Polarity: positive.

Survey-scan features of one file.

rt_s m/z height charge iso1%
201 603.289 3.8e3 3 100
201 240.150 2.2e4 - -
201 272.936 8.4e3 - -
201 940.192 6.7e3 - -
201 555.255 6.0e3 2 57
201 857.778 3.7e3 - -
201 537.282 1.4e4 2 34
201 370.507 1.0e4 3 54
201 940.295 4.4e3 - -
201 168.024 4.2e3 - -
202 566.643 6.3e3 2 40
202 618.630 4.7e3 - -
202 680.362 4.2e3 - -
202 940.181 7.4e3 - -
202 679.762 7.0e3 - -
202 679.960 6.4e3 - -
202 680.161 5.2e3 - -
202 594.546 4.9e3 - -
202 566.470 4.1e3 2 109
202 618.957 3.7e3 - -
202 631.621 3.7e3 - -
202 679.557 3.6e3 - -
202 566.807 7.4e3 - -
202 927.432 6.5e3 2 96
203 324.176 3.9e3 - -
203 998.748 6.0e3 - -
203 998.629 5.6e3 - -
203 830.358 1.1e4 - -
203 830.667 6.7e3 - -
203 236.999 5.5e3 - -
203 998.508 3.5e3 - -
204 755.055 1.0e4 - -
204 922.506 6.9e3 - -
204 922.626 6.7e3 - -
204 692.219 4.7e3 - -
204 922.849 4.5e3 - -
204 830.557 8.9e3 - -
204 922.614 7.9e3 - -
204 692.381 3.6e3 - -
204 584.355 1.1e4 3 91
204 625.930 4.2e3 - -
205 584.683 9.2e3 - -
205 653.943 6.4e3 1 44
205 817.425 5.7e3 - -
205 626.127 4.3e3 - -
205 654.542 8.0e3 - -
205 625.729 3.8e3 - -
205 626.333 3.7e3 - -
205 203.063 1.5e4 1 13
205 654.342 1.2e4 - -
205 654.143 1.2e4 - -
205 545.459 7.4e3 - -
205 654.746 3.9e3 - -
206 272.936 8.0e3 - -
206 545.290 7.0e3 3 73
206 653.951 6.0e3 1 46
206 842.601 6.5e3 - -
206 842.801 5.3e3 - -
206 805.187 5.3e3 1 28
206 842.399 5.2e3 - -
206 805.786 4.1e3 - -
206 843.000 3.9e3 - -
206 278.116 2.6e4 - -
206 323.174 1.2e4 - -
206 637.872 5.8e3 1 43
207 255.942 1.3e4 - -
207 638.361 7.1e3 - -
207 199.187 4.8e3 - -
207 272.933 9.2e3 - -
208 573.278 4.7e3 2 68
208 600.308 3.9e3 - -
208 580.969 3.5e3 3 125
208 395.173 4.3e3 3 64
208 218.974 4.1e3 - -
208 648.545 4.0e3 - -
208 648.746 3.6e3 - -
208 592.251 3.6e3 - -
209 304.247 1.1e4 1 17
209 600.512 3.7e3 - -
210 431.163 5.3e3 1 25
210 331.207 9.3e3 1 17
210 218.151 5.9e3 - -
211 98.984 4.8e3 - -
211 362.887 2.6e4 - -
211 88.951 2.4e4 - -
211 316.054 1.5e4 - -
211 318.877 1.3e4 - -
211 188.918 1.2e4 - -
211 101.950 9.0e3 - -
211 77.038 6.3e3 - -
211 100.110 5.2e3 - -
211 167.013 1.8e4 - -
211 184.002 1.4e4 - -
211 272.936 9.6e3 - -
211 273.951 4.9e3 - -
211 176.554 4.5e3 - -
211 282.903 3.6e3 - -
212 255.945 1.5e4 - -
212 661.373 4.2e3 - -
212 622.927 8.0e3 - -
212 623.125 6.6e3 - -
212 551.314 4.9e3 3 60
212 622.720 4.4e3 - -
212 778.656 4.2e3 - -
213 193.130 9.3e3 - -
213 551.786 2.6e4 2 54
213 340.827 5.3e3 - -
213 544.033 4.5e3 - -
213 543.777 3.9e3 - -
213 570.758 3.8e3 - -
213 218.974 4.1e3 - -
213 154.004 3.9e3 - -
213 678.977 3.5e3 - -
214 689.627 3.9e3 - -
214 847.964 3.8e3 2 72
214 397.097 8.6e3 - -
214 678.571 4.9e3 - -
214 286.200 4.5e3 - -
214 678.773 4.2e3 - -
214 209.072 3.4e3 - -
214 779.401 1.5e4 3 132
214 594.293 5.5e3 2 81
214 792.047 4.2e3 3 108
214 594.538 5.8e3 2 52
215 376.934 2.2e4 - -
215 223.087 1.9e4 - -
215 457.108 1.6e4 1 27
215 379.171 1.1e4 - -
215 715.058 4.5e3 3 161
215 751.319 4.5e3 - -
215 476.336 4.4e3 - -
215 395.343 4.3e3 - -
215 300.105 3.6e3 - -
216 378.160 2.0e4 - -
216 109.011 2.0e4 - -
216 411.114 1.6e4 1 22
216 375.966 7.6e3 - -
216 355.146 7.5e3 - -
216 767.289 6.8e3 1 40
216 474.102 5.7e3 - -
216 366.248 5.0e3 - -
216 695.883 1.7e4 2 80
216 476.908 1.1e4 3 77
216 706.865 6.7e3 2 82
216 613.341 6.1e3 2 73
216 771.913 4.1e3 2 90
216 809.397 3.7e3 3 164
217 607.552 8.4e3 2 49
217 607.301 6.4e3 - -
217 167.549 5.1e3 - -
217 149.059 1.2e4 - -
217 295.049 4.7e3 - -
217 652.071 3.6e3 2 70
218 656.063 1.8e4 2 52
218 655.809 1.5e4 2 105
218 525.053 1.4e4 - -
218 525.252 1.2e4 - -
218 524.853 1.1e4 - -
218 862.756 9.5e3 - -
218 272.933 9.1e3 - -
218 525.453 7.2e3 - -
218 874.073 6.5e3 3 127
218 665.548 4.3e3 2 43
218 517.464 3.5e3 - -
218 312.152 4.8e3 - -
218 389.150 4.5e3 - -
218 736.653 2.7e4 - -
218 736.152 1.7e4 - -
218 745.878 5.9e3 2 62
218 147.035 4.6e3 - -
218 746.136 4.2e3 - -
218 73.532 4.0e3 - -
218 981.194 4.0e3 3 117
218 786.424 3.9e3 3 100
219 596.916 5.7e3 - -
219 745.888 5.0e3 2 74
219 234.206 4.4e3 - -
219 273.955 4.7e3 - -
219 218.977 4.3e3 - -
219 331.207 3.7e3 - -
220 257.975 4.7e3 - -
220 90.526 4.2e3 - -
220 256.954 3.6e3 - -
221 737.575 1.6e4 - -
221 255.945 1.4e4 - -
221 737.232 1.3e4 2 91
221 743.567 4.6e3 3 83
221 737.397 1.9e4 - -
221 884.678 1.8e4 - -
221 884.880 1.6e4 - -
221 737.063 8.8e3 1 34
221 737.909 6.4e3 - -
221 884.279 5.7e3 - -
221 743.728 4.5e3 - -
221 884.478 1.3e4 1 21
221 272.936 9.2e3 - -
221 885.279 5.4e3 - -
221 126.996 5.0e3 - -
222 273.951 5.1e3 - -
222 126.991 5.6e3 - -
222 237.002 4.5e3 - -
223 282.903 3.8e3 - -
223 112.978 1.6e4 - -
223 391.167 7.2e3 1 23
223 815.036 6.9e3 - -
224 814.842 7.8e3 - -
224 858.124 7.7e3 - -
224 814.634 7.3e3 - -
224 857.459 7.0e3 1 64
224 815.238 4.8e3 - -
224 819.111 4.1e3 3 82
225 337.223 5.2e3 - -
225 505.323 1.6e4 1 21
225 218.151 6.4e3 - -
225 387.138 4.5e3 - -
225 255.942 1.3e4 - -
225 837.451 7.2e3 - -
225 837.248 6.5e3 - -
225 740.033 6.0e3 3 132
225 837.855 3.7e3 - -
225 264.121 3.4e3 - -
226 837.649 5.4e3 - -
226 773.164 4.6e3 2 49
226 761.915 1.3e4 - -
226 914.093 1.3e4 - -
226 761.750 1.1e4 3 114
226 914.292 1.0e4 - -
226 913.894 9.4e3 1 23
226 762.246 8.5e3 - -
226 914.499 7.3e3 - -
226 236.999 5.3e3 - -
226 199.187 4.9e3 - -
226 761.586 4.5e3 - -
227 914.690 4.5e3 - -
227 761.578 4.0e3 - -
227 279.092 8.0e3 - -
227 929.486 3.5e3 - -
228 385.145 1.0e4 1 16
228 257.975 4.4e3 - -
228 168.025 4.7e3 - -
229 204.175 5.3e3 - -
229 440.261 3.4e3 - -
229 844.249 9.6e3 - -
229 844.452 7.9e3 - -
229 844.048 7.4e3 - -
229 185.114 5.9e3 - -
230 872.226 1.3e4 - -
230 871.972 1.2e4 2 71
230 871.722 7.5e3 1 67
230 409.118 5.2e3 - -
230 387.135 4.7e3 - -
231 272.936 9.5e3 - -
231 785.048 9.0e3 3 125
231 218.151 5.8e3 - -
231 199.190 4.7e3 - -
231 371.141 7.7e3 - -
231 361.201 6.6e3 - -
231 177.952 5.4e3 - -
231 778.213 6.4e3 - -
231 61.008 5.2e3 - -
232 648.849 1.0e4 - -
232 778.417 9.1e3 - -
232 648.681 7.8e3 3 104
232 778.818 4.7e3 - -
232 866.861 3.7e3 - -
232 494.294 3.5e3 - -
232 124.087 7.6e3 - -
232 778.611 5.5e3 - -
232 649.179 4.3e3 - -
232 282.903 3.7e3 - -
232 273.951 4.4e3 - -
233 218.977 4.3e3 - -
234 786.422 4.9e3 3 75
234 786.257 3.6e3 3 115
235 401.517 2.7e4 - -
235 423.135 2.4e4 1 19
235 401.619 1.1e4 - -
235 439.110 3.8e3 - -
235 255.942 1.3e4 - -
236 341.129 6.3e3 - -
236 751.691 3.5e3 - -
236 679.692 5.7e3 3 99
236 815.429 4.1e3 - -
236 680.192 3.9e3 - -
237 420.544 2.5e4 - -
237 453.124 2.0e4 1 17
237 191.040 1.1e4 - -
237 328.099 8.0e3 - -
237 223.090 7.2e3 - -
237 499.120 7.1e3 - -
237 149.029 4.8e3 - -
237 851.309 4.3e3 - -
237 135.014 4.1e3 - -
237 109.010 2.3e4 - -
237 255.945 1.2e4 - -
237 417.539 3.8e3 - -
238 255.942 1.2e4 - -
240 431.163 1.3e4 1 22
240 126.994 4.4e3 - -
241 272.936 8.1e3 - -
241 188.919 1.3e4 - -
241 318.875 1.1e4 - -
241 216.949 4.4e3 - -
241 141.958 5.6e3 - -
241 90.526 4.1e3 - -
241 218.977 3.6e3 - -
241 167.547 3.6e3 - -
243 414.337 1.0e4 - -
243 369.141 3.6e3 - -
243 236.999 5.1e3 - -
243 126.990 4.5e3 - -
244 255.942 1.0e4 - -
244 396.087 5.9e3 - -
244 70.013 3.6e3 - -
244 846.946 4.8e3 3 81
244 847.118 4.5e3 - -
244 554.245 4.5e3 - -
245 462.263 4.3e3 1 42
246 126.996 4.2e3 - -
246 427.265 2.0e4 1 20
246 805.335 3.9e3 - -
247 126.990 4.3e3 - -
248 296.117 9.1e3 - -
248 299.111 7.1e3 - -
248 237.002 4.8e3 - -
248 167.548 3.5e3 - -
248 273.955 3.6e3 - -
249 443.202 4.2e3 - -
250 375.233 6.1e3 - -
252 213.145 9.2e3 - -
252 255.945 1.1e4 - -
252 218.151 5.3e3 - -
253 429.182 4.3e3 - -
253 471.184 1.8e4 1 18
253 357.138 4.1e3 - -
253 487.151 3.7e3 - -
253 273.951 3.6e3 - -
253 261.107 7.0e3 - -
253 266.174 5.0e3 - -
254 226.178 7.0e3 - -
254 266.170 5.7e3 - -
254 218.977 3.6e3 - -
254 307.182 3.5e3 - -
254 147.037 4.0e3 - -
255 236.999 5.1e3 - -
255 126.991 5.0e3 - -
255 177.952 5.4e3 - -
256 247.244 1.8e4 - -
256 292.073 4.4e3 - -
256 470.136 4.0e3 - -
256 472.132 3.7e3 - -
257 217.578 8.8e3 - -
257 439.129 8.1e3 1 21
257 206.069 6.7e3 - -
257 377.158 4.2e3 - -
257 290.075 9.5e3 1 15
257 202.216 9.8e3 - -
257 237.002 5.0e3 - -
257 197.063 4.1e3 - -
259 353.227 9.1e3 - -
259 369.195 6.6e3 - -
259 218.151 5.5e3 - -
259 165.044 5.6e3 - -
259 218.148 5.4e3 - -
260 218.974 3.6e3 - -
260 272.936 8.5e3 - -
261 262.236 1.2e4 1 18
261 221.163 4.2e3 - -
261 282.907 3.4e3 - -
261 255.945 1.1e4 - -
261 129.979 4.4e3 - -
263 408.085 1.1e4 1 23
263 414.299 8.4e3 1 24
263 337.251 8.4e3 1 28
263 448.307 6.6e3 1 41
263 243.628 5.8e3 - -
263 273.149 4.3e3 - -
264 585.269 7.5e3 1 42
264 246.151 8.3e3 - -
264 163.075 3.7e3 - -
265 90.526 4.8e3 - -
265 216.098 5.4e3 - -
265 218.977 3.7e3 - -
265 104.008 3.6e3 - -
266 279.096 8.0e3 - -
266 210.187 4.1e3 - -
266 273.951 3.6e3 - -
268 218.151 5.9e3 - -
268 219.896 3.9e3 - -
268 451.130 3.8e3 - -
269 90.526 4.3e3 - -
269 464.279 3.9e3 - -
270 126.991 5.5e3 - -
271 241.979 2.2e4 - -
271 188.918 1.5e4 - -
271 316.054 1.5e4 - -
271 318.877 1.2e4 - -
271 231.907 1.1e4 - -
271 280.093 7.7e3 - -
271 100.111 7.2e3 - -
